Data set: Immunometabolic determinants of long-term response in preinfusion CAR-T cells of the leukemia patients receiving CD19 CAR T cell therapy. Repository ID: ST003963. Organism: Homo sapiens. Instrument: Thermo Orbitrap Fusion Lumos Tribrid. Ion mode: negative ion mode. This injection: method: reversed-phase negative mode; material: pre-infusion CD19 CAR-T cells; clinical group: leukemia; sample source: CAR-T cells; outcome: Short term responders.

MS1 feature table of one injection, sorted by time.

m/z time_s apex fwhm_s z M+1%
202.052 536 2.7e5 4 - -
202.809 536 2.6e5 8 - -
631.021 536 8.2e4 9 - -
192.990 536 7.9e4 4 - -
461.044 536 5.8e4 24 - -
353.024 536 5.7e4 4 - -
439.039 536 5.6e4 8 - -
229.181 537 7.8e4 4 - -
617.004 537 7.1e4 9 - -
803.566 537 5.9e4 5 - -
472.986 537 5.1e4 5 - -
253.010 537 5.7e4 4 - -
417.036 537 5.1e4 5 - -
255.006 538 8.4e4 13 - -
409.030 538 6.9e4 6 - -
127.015 538 6.8e4 16 - -
595.002 538 6.8e4 9 - -
603.028 538 6.5e4 4 - -
258.982 538 6.0e4 13 - -
126.905 538 5.9e4 56 - -
575.035 538 5.5e4 4 - -
553.031 539 6.0e4 7 - -
421.029 539 5.4e4 8 - -
164.997 539 4.9e4 6 - -
313.239 539 9.0e4 3 - -
245.004 539 5.8e4 5 - -
595.041 539 5.8e4 3 - -
111.020 539 5.4e4 21 - -
202.000 540 1.6e5 6 - -
202.042 541 3.0e5 5 - -
202.037 541 2.0e5 3 - -
202.120 541 1.8e5 12 - -
282.982 541 6.5e4 42 - -
645.039 541 5.4e4 5 - -
474.983 541 5.3e4 10 - -
407.033 541 5.0e4 5 - -
201.682 543 2.5e5 3 - -
202.145 543 7.7e4 7 - -
341.270 543 7.4e4 3 - -
613.012 543 6.2e4 6 - -
270.982 543 5.5e4 24 - -
693.038 543 1.0e5 23 - -
665.044 543 9.1e4 13 - -
773.583 543 8.9e4 7 - -
679.023 543 8.9e4 17 - -
832.606 543 8.7e4 17 - -
647.053 543 8.5e4 18 - -
593.026 543 7.2e4 3 - -
748.530 543 6.4e4 8 - -
707.053 543 6.2e4 5 - -
525.037 543 5.8e4 11 - -
244.985 543 5.3e4 7 - -
253.010 544 5.2e4 6 - -
806.585 544 5.5e4 5 - -
803.566 545 9.2e4 7 - -
647.016 545 7.6e4 5 - -
319.020 545 6.4e4 55 - -
503.035 545 5.7e4 18 - -
625.012 545 5.3e4 6 - -
743.036 546 7.7e4 5 - -
493.050 546 7.1e4 12 - -
623.036 546 6.6e4 6 - -
378.984 546 6.4e4 9 - -
472.986 546 6.0e4 4 - -
757.051 546 5.9e4 9 - -
515.034 546 5.3e4 9 - -
521.044 546 5.1e4 6 - -
450.984 546 5.0e4 3 - -
416.982 546 4.9e4 4 - -
245.004 549 4.9e4 7 - -
553.032 549 5.5e4 4 - -
201.681 550 4.0e5 4 - -
178.292 550 2.0e5 4 - -
201.999 550 1.6e5 11 - -
372.144 550 1.6e5 51 - -
551.015 550 7.1e4 2 - -
591.029 550 6.9e4 24 - -
589.012 550 6.6e4 4 - -
297.018 550 5.9e4 6 - -
475.040 550 5.8e4 4 - -
142.929 550 5.4e4 8 - -
575.055 550 5.0e4 6 - -
506.989 550 4.9e4 4 - -
746.515 551 8.1e4 28 - -
748.530 551 6.2e4 9 - -
572.999 551 5.5e4 7 - -
559.042 551 5.1e4 16 - -
806.585 551 5.0e4 5 - -
453.036 551 4.9e4 6 - -
533.024 551 6.2e4 16 - -
829.577 551 5.3e4 8 - -
593.025 551 5.1e4 4 - -
378.984 551 4.9e4 5 - -
411.027 552 7.0e4 42 - -
538.996 552 6.4e4 10 - -
385.030 552 5.0e4 21 - -
433.029 552 6.6e4 39 - -
266.988 552 6.3e4 7 - -
254.988 552 6.2e4 81 - -
330.983 552 4.9e4 15 - -
299.260 555 9.2e4 4 - -
675.048 555 6.2e4 12 - -
764.525 556 8.4e4 12 - -
391.020 556 5.4e4 24 - -
307.019 556 5.0e4 57 - -
613.012 556 4.9e4 6 - -
202.115 556 1.5e5 9 - -
697.048 557 7.4e4 23 - -
171.008 557 5.2e4 60 - -
202.042 557 1.7e5 7 - -
230.989 557 5.1e4 3 - -
178.293 559 1.6e5 7 - -
191.014 559 5.1e4 13 - -
581.005 559 4.9e4 7 - -
715.040 560 5.9e4 6 - -
202.074 560 5.1e4 11 - -
202.122 561 1.2e5 21 - -
647.016 561 8.2e4 21 - -
573.038 561 5.4e4 13 - -
409.030 561 5.3e4 14 - -
455.034 561 5.2e4 6 - -
669.018 561 5.0e4 4 - -
264.161 562 2.2e5 12 - -
114.934 562 1.9e5 66 - -
249.150 562 8.8e4 2 - -
201.681 563 1.6e5 3 - -
201.000 563 6.0e4 18 - -
201.352 567 2.7e5 6 - -
615.047 568 6.7e4 39 - -
309.146 568 5.6e4 4 - -
557.005 568 5.2e4 25 - -
506.990 568 4.9e4 21 - -
202.052 568 3.9e5 4 - -
202.055 568 3.7e5 7 - -
202.476 568 2.8e5 5 - -
808.313 568 2.4e5 14 - -
484.987 568 5.8e4 18 - -
647.053 568 5.7e4 9 - -
443.034 568 5.2e4 41 - -
562.995 568 5.2e4 7 - -
545.044 568 5.0e4 15 - -
342.983 570 9.7e4 28 - -
390.984 570 5.4e4 22 - -
205.009 571 9.3e4 139 - -
201.682 572 3.3e5 5 - -
571.023 572 4.8e4 6 - -
202.100 573 3.8e5 10 - -
118.924 573 1.4e5 95 - -
248.974 574 3.6e5 140 - -
187.942 574 1.2e5 11 - -
683.034 574 8.9e4 30 - -
599.015 574 6.7e4 23 - -
693.037 574 6.4e4 14 - -
331.021 574 6.1e4 11 - -
380.980 574 6.0e4 3 - -
595.022 574 5.9e4 36 - -
234.984 574 5.7e4 22 - -
747.044 574 5.2e4 4 - -
725.044 574 5.0e4 7 - -
593.006 574 4.9e4 11 - -
665.043 575 5.6e4 16 - -
256.847 575 5.5e4 12 - -
202.043 576 1.3e5 7 - -
230.988 576 5.9e4 28 - -
202.074 576 5.0e4 5 - -
766.540 576 4.8e4 6 - -
202.050 576 2.6e5 9 - -
202.100 579 2.9e5 3 - -
201.999 579 1.6e5 6 - -
201.682 579 2.5e5 4 - -
258.982 579 4.8e4 9 - -
202.052 580 1.8e5 4 - -
216.854 580 1.7e5 53 - -
118.927 582 1.8e5 107 - -
202.038 582 1.5e5 8 - -
202.032 582 9.5e4 6 - -
202.046 583 2.0e5 5 - -
351.121 583 9.6e4 3 - -
679.022 584 6.8e4 6 - -
230.989 584 6.4e4 11 - -
202.472 585 2.8e5 2 - -
116.922 585 2.1e5 5 - -
118.933 585 5.7e4 73 - -
116.933 587 5.1e4 11 - -
202.052 590 2.8e5 2 - -
679.023 590 7.8e4 8 - -
647.053 590 6.3e4 6 - -
182.985 593 8.8e4 7 - -
201.685 595 3.5e5 4 - -
202.049 595 3.0e5 4 - -
808.313 595 1.8e5 12 - -
310.978 595 7.4e4 13 - -
184.917 595 6.6e4 42 - -
202.475 596 3.5e5 8 - -
573.038 596 5.9e4 7 - -
202.052 597 2.4e5 5 - -
201.682 597 2.0e5 6 - -
808.286 597 1.2e5 5 - -
202.117 597 1.1e5 11 - -
545.044 597 4.9e4 6 - -
